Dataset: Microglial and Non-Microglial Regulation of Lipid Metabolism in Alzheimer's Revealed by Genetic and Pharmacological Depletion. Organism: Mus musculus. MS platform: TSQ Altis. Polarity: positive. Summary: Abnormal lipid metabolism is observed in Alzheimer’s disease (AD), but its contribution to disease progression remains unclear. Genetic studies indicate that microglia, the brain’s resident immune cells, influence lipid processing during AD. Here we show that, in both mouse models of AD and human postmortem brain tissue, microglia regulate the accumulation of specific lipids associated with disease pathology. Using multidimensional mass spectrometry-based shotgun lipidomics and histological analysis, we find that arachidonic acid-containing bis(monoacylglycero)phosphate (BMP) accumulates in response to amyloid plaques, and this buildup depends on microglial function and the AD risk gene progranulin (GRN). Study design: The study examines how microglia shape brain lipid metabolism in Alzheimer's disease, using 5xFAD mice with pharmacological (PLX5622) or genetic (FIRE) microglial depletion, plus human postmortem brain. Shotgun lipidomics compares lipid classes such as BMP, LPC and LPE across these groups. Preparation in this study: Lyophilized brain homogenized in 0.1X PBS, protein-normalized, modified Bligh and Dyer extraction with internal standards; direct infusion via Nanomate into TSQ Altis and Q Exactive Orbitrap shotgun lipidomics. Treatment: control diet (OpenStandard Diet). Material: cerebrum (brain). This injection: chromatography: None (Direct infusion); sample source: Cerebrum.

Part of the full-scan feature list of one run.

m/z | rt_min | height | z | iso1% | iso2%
733.7 | 12.51 | 2.4e5 | - | - | -
888.6 | 12.53 | 2.6e5 | - | - | -
915.1 | 12.53 | 2.5e5 | 1 | 52 | -
704.5 | 12.53 | 2.4e5 | - | - | -
609.5 | 12.53 | 2.4e5 | - | - | -
718.3 | 12.53 | 2.3e5 | - | - | -
594.8 | 12.54 | 2.8e5 | - | - | -
732.9 | 12.54 | 2.4e5 | - | - | -
866.2 | 12.54 | 2.4e5 | - | - | -
729.8 | 12.54 | 2.2e5 | - | - | -
897.9 | 12.56 | 2.4e5 | 1 | 84 | -
723.3 | 12.59 | 8.6e5 | - | - | -
574.5 | 12.59 | 2.8e5 | - | - | -
541.4 | 12.59 | 2.2e5 | - | - | -
730.9 | 12.61 | 3.1e5 | - | - | -
720.9 | 12.61 | 2.3e5 | - | - | -
567.5 | 12.63 | 3.1e5 | - | - | -
827.8 | 12.64 | 3.2e5 | - | - | -
778.4 | 12.68 | 5.3e5 | - | - | -
599.6 | 12.68 | 2.6e5 | - | - | -
845.0 | 12.68 | 2.5e5 | - | - | -
876.4 | 12.69 | 2.9e5 | - | - | -
600.4 | 12.69 | 2.4e5 | - | - | -
945.7 | 12.71 | 2.2e5 | - | - | -
552.9 | 12.73 | 3.2e5 | - | - | -
686.7 | 12.73 | 2.3e5 | - | - | -
551.8 | 12.74 | 3.5e5 | - | - | -
595.1 | 12.76 | 3.3e5 | - | - | -
891.5 | 12.76 | 2.3e5 | - | - | -
711.6 | 12.79 | 4.4e5 | - | - | -
878.1 | 12.79 | 2.2e5 | - | - | -
727.0 | 12.81 | 2.4e5 | - | - | -
625.3 | 12.81 | 2.4e5 | - | - | -
727.9 | 12.81 | 2.3e5 | - | - | -
529.0 | 12.83 | 2.6e5 | - | - | -
575.1 | 12.84 | 3.3e5 | - | - | -
884.4 | 12.86 | 2.7e5 | - | - | -
822.3 | 12.89 | 4.9e5 | - | - | -
623.1 | 12.91 | 3.1e5 | - | - | -
613.4 | 12.91 | 2.2e5 | - | - | -
